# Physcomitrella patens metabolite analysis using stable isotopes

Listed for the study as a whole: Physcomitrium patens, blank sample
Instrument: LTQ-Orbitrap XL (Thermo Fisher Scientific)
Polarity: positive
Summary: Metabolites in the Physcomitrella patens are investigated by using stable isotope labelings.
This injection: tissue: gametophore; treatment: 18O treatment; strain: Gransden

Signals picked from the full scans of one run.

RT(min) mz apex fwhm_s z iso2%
18.45 248.149 2.8e4 9 - -
18.45 467.110 2.7e4 11 - -
18.45 234.058 2.1e4 9 - -
18.49 420.150 6.7e4 9 - -
18.49 422.154 4.8e4 9 - -
18.49 430.217 3.7e4 14 1 -
18.49 393.176 3.3e4 11 - -
18.49 596.234 2.7e4 19 1 -
18.49 251.096 2.5e4 9 - -
18.49 594.230 2.3e4 19 1 -
18.49 465.106 2.2e4 11 - -
18.49 385.113 2.1e4 9 - -
18.52 428.213 1.1e5 11 1 -
18.52 355.102 1.0e5 9 1 30
18.52 468.059 7.0e4 11 1 30
18.52 400.182 4.1e4 11 - -
18.52 337.092 4.0e4 11 - -
18.52 300.199 4.0e4 14 2 -
18.52 599.391 4.0e4 14 1 -
18.52 467.051 3.9e4 9 - -
18.52 427.206 3.8e4 19 - -
18.52 319.081 3.2e4 11 - -
18.52 427.032 2.1e4 19 - -
18.52 362.207 2.1e4 9 - -
18.56 418.171 8.6e4 11 1 -
18.56 404.155 3.6e4 9 - -
18.56 425.202 2.9e4 19 1 -
18.56 420.175 2.8e4 11 - -
18.64 171.149 1.4e5 18 - -
18.64 332.134 4.0e4 10 - -
18.64 334.138 2.1e4 10 - -
18.68 197.041 2.3e4 7 - -
18.68 441.788 2.1e4 12 - -
18.68 294.861 2.1e4 12 3 -
18.72 372.165 7.9e4 10 - -
18.72 408.177 6.1e4 10 - -
18.72 410.181 5.3e4 10 - -
18.72 374.170 3.7e4 10 - -
18.72 536.216 2.6e4 18 1 -
18.72 423.143 2.6e4 7 - -
18.72 738.281 2.4e4 16 - -
18.72 740.285 2.4e4 16 1 93
18.72 534.212 2.3e4 12 - -
18.72 358.207 2.2e4 12 - -
18.76 379.651 9.7e4 9 2 -
18.76 378.649 8.5e4 9 2 -
18.76 380.653 6.5e4 9 - -
18.76 381.656 5.2e4 9 - -
18.76 428.176 3.0e4 9 - -
18.76 245.186 2.9e4 9 - -
18.80 388.160 3.2e4 9 - -
18.80 191.070 2.6e4 9 - -
18.80 416.192 2.4e4 9 - -
18.80 371.134 2.0e4 9 - -
18.84 418.135 9.3e4 8 1 28
18.84 401.108 3.0e4 8 - -
18.84 130.065 2.8e4 8 - -
18.84 428.213 2.8e4 13 - -
18.84 283.155 2.8e4 8 - -
18.84 353.234 2.5e4 8 - -
18.84 475.303 2.2e4 8 - -
18.84 448.284 2.2e4 8 - -
18.84 611.123 2.2e4 8 - -
18.87 187.152 9.2e4 11 2 -
18.87 207.156 3.7e4 11 - -
18.87 430.217 2.6e4 13 1 -
18.90 387.649 8.1e4 9 2 -
18.90 388.651 5.6e4 9 2 -
18.90 386.647 4.5e4 9 2 -
18.90 389.653 4.4e4 9 2 -
18.90 390.655 2.1e4 11 2 -
18.94 772.275 3.7e4 9 - -
18.94 594.230 3.3e4 13 1 71
18.94 770.270 3.3e4 9 - -
18.94 776.284 2.1e4 9 - -
18.98 370.646 7.4e4 9 2 -
18.98 369.644 6.8e4 9 2 -
18.98 371.648 5.8e4 9 2 -
18.98 372.650 3.3e4 11 2 -
18.98 426.176 3.2e4 9 - -
18.98 261.087 3.0e4 9 - -
19.02 393.139 1.4e5 9 1 -
19.02 356.192 3.1e4 9 - -
19.02 411.150 2.7e4 9 - -
19.02 465.069 2.1e4 9 - -
19.09 416.286 3.6e4 9 - -
19.09 371.228 3.0e4 9 - -
19.13 300.199 4.2e4 14 2 -
19.13 423.143 3.0e4 12 - -
19.17 548.161 1.0e5 10 1 65
19.17 531.135 6.8e4 12 1 68
19.17 552.170 4.7e4 10 1 -
19.17 418.161 2.7e4 7 - -
19.17 599.391 2.6e4 14 1 -
19.17 535.143 2.4e4 12 - -
19.17 424.174 2.4e4 10 - -
19.21 378.649 1.3e5 10 2 -
19.21 379.651 1.3e5 12 2 -
19.21 756.291 1.1e5 22 1 -
19.21 380.654 1.1e5 12 2 -
